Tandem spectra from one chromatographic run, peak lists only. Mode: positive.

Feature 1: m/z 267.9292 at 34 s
# 5-30%
52.281, 62.617, 63.142, 66.278, 73.612, 86.177, 87.976, 90.301, 115.264, 128.550, 173.517, 210.130
# 30-100%
84.960, 173.526

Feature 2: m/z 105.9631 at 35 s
# 5-30%
91.055, 95.050, 103.055
# 30-100%
86.993, 91.058

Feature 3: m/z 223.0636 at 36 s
# 5-30%
102.041, 126.959, 178.200
# 30-100%
117.071, 209.013

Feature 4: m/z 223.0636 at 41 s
# 5-30%
65.998, 91.058, 117.070, 181.997, 218.225
# 30-100%
209.013

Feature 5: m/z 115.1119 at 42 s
# 0-5%
58.042, 69.911, 92.062, 96.886
# 5-30%
81.001, 95.017, 96.996
# 30-100%
91.058

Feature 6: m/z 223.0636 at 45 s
# 5-30%
66.932, 74.084, 121.958
# 30-100%
209.013

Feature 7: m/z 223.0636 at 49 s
# 30-100%
113.290, 145.066, 151.907, 173.518, 173.527, 209.013

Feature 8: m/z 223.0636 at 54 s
# 30-100%
54.891, 67.912, 78.068, 105.077, 108.849, 119.014, 209.013

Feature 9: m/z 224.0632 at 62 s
# 5-30%
58.408, 66.741, 69.496, 89.488, 116.181, 136.005, 149.024, 188.559, 209.013
# 30-100%
173.522

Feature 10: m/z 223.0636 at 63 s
# 5-30%
65.967, 77.878, 97.092, 149.024, 158.185, 169.933, 189.817
# 30-100%
209.013

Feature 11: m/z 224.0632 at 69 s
# 30-100%
97.109, 107.914, 173.162, 181.796, 196.966, 209.013, 211.960

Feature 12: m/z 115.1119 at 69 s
# 5-30%
81.001, 90.948, 93.037, 95.017, 96.996
# 30-100%
91.058

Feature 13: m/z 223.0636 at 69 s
# 30-100%
96.956, 145.066, 146.925, 192.795, 209.013

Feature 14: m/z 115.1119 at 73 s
# 5-30%
69.095, 81.001, 83.050, 90.948, 92.058, 96.996
# 30-100%
91.058

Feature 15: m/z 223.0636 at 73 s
# 5-30%
105.034, 145.066, 173.034
# 30-100%
209.013

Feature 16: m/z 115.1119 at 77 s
# 5-30%
90.948, 91.123, 93.038, 95.017, 96.996
# 30-100%
91.058

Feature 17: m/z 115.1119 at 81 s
# 5-30%
81.001, 86.916, 90.948, 93.037, 95.017, 96.996, 98.068
# 30-100%
91.058

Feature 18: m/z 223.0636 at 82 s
# 5-30%
50.026, 87.104, 103.081
# 30-100%
145.066, 209.013

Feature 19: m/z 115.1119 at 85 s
# 0-5%
58.937
# 5-30%
78.918, 81.001, 90.948, 95.017, 96.996
# 30-100%
91.058

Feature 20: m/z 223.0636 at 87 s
# 5-30%
63.084, 76.096, 85.122, 90.868
# 30-100%
209.013

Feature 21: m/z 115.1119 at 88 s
# 0-5%
51.082, 73.974
# 5-30%
81.001, 90.948, 92.058, 93.037, 95.017, 96.996, 108.959
# 30-100%
91.058

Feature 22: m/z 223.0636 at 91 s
# 5-30%
54.067, 63.058, 127.912, 145.065, 146.066, 187.927
# 30-100%
209.013

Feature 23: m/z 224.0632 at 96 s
# 5-30%
51.655, 53.399, 53.919, 55.241, 55.361, 83.566, 91.826, 95.826, 155.178, 192.580, 216.286, 216.733
# 30-100%
173.521

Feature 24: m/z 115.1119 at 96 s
# 0-5%
74.886, 90.946, 93.038
# 5-30%
81.001, 90.948, 92.058, 95.017, 96.996, 108.959
# 30-100%
91.058

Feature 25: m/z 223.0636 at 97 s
# 30-100%
91.934, 118.009, 145.066, 207.034, 209.013, 209.106

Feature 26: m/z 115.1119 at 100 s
# 0-5%
72.917
# 5-30%
81.001, 90.948, 93.037, 95.017, 96.993, 96.996, 105.074
# 30-100%
91.058

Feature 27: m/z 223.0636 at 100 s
# 5-30%
59.914, 72.882, 105.034, 149.024, 207.883, 209.001
# 30-100%
209.013

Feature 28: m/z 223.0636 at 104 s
# 5-30%
79.014, 83.021, 91.883, 129.020, 145.066, 184.106, 188.203, 214.148
# 30-100%
209.013

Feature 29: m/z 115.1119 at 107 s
# 0-5%
53.006, 93.860, 98.116, 101.869, 105.074
# 5-30%
81.001, 90.948, 93.037, 95.017, 96.996, 108.959
# 30-100%
91.058

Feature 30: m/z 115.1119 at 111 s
# 5-30%
81.001, 90.949, 92.058, 92.061, 95.017, 96.996
# 30-100%
91.058

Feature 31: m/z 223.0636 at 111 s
# 5-30%
57.999, 85.983, 172.837, 215.819
# 30-100%
91.058, 209.013

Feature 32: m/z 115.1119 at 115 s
# 0-5%
61.079, 79.021, 95.036
# 5-30%
77.040, 81.001, 90.949, 92.058, 95.017, 96.996, 108.959
# 30-100%
91.058

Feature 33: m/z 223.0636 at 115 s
# 5-30%
53.996, 58.909, 62.002, 117.071, 145.066, 182.934
# 30-100%
209.014

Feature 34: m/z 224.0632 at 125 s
# 5-30%
145.066, 175.042
# 30-100%
143.128, 209.013

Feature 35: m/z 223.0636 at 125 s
# 5-30%
52.950, 109.948, 111.142
# 30-100%
209.013

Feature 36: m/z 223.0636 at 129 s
# 5-30%
63.085, 87.093, 91.058, 159.136, 165.110, 198.932
# 30-100%
209.013

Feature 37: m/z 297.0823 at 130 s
# 5-30%
91.058, 104.091, 254.319
# 30-100%
266.999, 283.031

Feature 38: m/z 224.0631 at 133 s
# 30-100%
51.075, 136.033, 145.066, 176.944, 209.013, 211.781

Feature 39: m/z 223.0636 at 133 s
# 30-100%
74.006, 106.116, 117.071, 176.104, 209.013, 220.013

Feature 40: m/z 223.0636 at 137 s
# 5-30%
57.043, 59.956, 81.039, 116.078, 145.066
# 30-100%
209.013

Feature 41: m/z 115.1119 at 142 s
# 0-5%
75.052, 93.081, 102.893
# 5-30%
81.001, 90.948, 92.058, 95.017, 96.996, 108.959
# 30-100%
91.058

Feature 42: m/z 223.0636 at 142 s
# 5-30%
79.898, 85.021, 149.024, 175.224
# 30-100%
209.013

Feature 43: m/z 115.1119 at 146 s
# 0-5%
92.062
# 5-30%
81.001, 90.948, 92.058, 95.017, 96.996, 108.959
# 30-100%
91.058

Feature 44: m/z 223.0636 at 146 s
# 5-30%
67.089, 117.071, 141.100, 145.066
# 30-100%
209.013

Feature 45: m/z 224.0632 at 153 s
# 5-30%
53.538, 79.705, 84.740, 85.581, 88.728, 107.578, 177.375, 187.418, 189.191, 209.013, 211.384, 212.633
# 30-100%
173.525

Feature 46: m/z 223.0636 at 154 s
# 5-30%
56.187, 83.980, 87.156, 91.662, 99.720, 139.663, 169.085, 182.500
# 30-100%
173.522, 209.013

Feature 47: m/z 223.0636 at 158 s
# 5-30%
63.077, 76.087, 104.972, 104.976, 105.101, 165.815, 207.034
# 30-100%
209.013

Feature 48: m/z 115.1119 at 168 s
# 0-5%
76.881
# 5-30%
81.001, 90.949, 93.037, 95.016, 96.996, 108.959
# 30-100%
91.058

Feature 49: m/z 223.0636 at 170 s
# 5-30%
57.957, 97.103, 145.065, 162.977
# 30-100%
209.013

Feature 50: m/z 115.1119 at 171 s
# 0-5%
51.022, 51.982
# 5-30%
81.001, 90.948, 93.037, 95.017, 96.996, 108.959
# 30-100%
91.058

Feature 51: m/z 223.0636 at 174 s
# 5-30%
56.088, 105.034, 125.015, 149.144, 179.869, 191.147
# 30-100%
209.013

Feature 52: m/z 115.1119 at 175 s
# 0-5%
92.058, 96.993
# 5-30%
81.001, 90.948, 92.061, 95.017, 96.996, 108.959
# 30-100%
91.058

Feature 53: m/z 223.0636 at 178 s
# 5-30%
54.865, 55.702, 61.271, 63.765, 81.913, 93.803, 98.419, 105.034, 114.827, 141.630
# 30-100%
173.521, 209.013

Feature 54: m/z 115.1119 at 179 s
# 0-5%
74.923
# 5-30%
81.001, 90.948, 93.037, 95.017, 96.996, 108.959
# 30-100%
91.058

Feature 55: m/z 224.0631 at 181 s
# 30-100%
87.041, 91.058, 109.970, 169.101, 171.857, 191.949, 209.013

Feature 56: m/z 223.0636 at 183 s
# 5-30%
51.956, 65.910, 94.021, 112.962, 145.066, 169.933
# 30-100%
209.013

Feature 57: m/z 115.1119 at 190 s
# 0-5%
90.999
# 5-30%
81.001, 90.948, 92.058, 93.037, 95.017, 96.996
# 30-100%
91.058

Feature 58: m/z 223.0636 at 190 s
# 5-30%
55.916, 55.940, 80.045, 126.883, 141.826, 159.172, 219.178
# 30-100%
209.014

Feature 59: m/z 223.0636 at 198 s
# 5-30%
105.034, 192.966, 206.939
# 30-100%
209.014

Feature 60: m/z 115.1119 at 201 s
# 0-5%
53.979
# 5-30%
90.949, 92.058, 95.017, 108.959
# 30-100%
91.058

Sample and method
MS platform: Thermo Fusion
Run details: material: metabolite standards; run type: standard
Dataset: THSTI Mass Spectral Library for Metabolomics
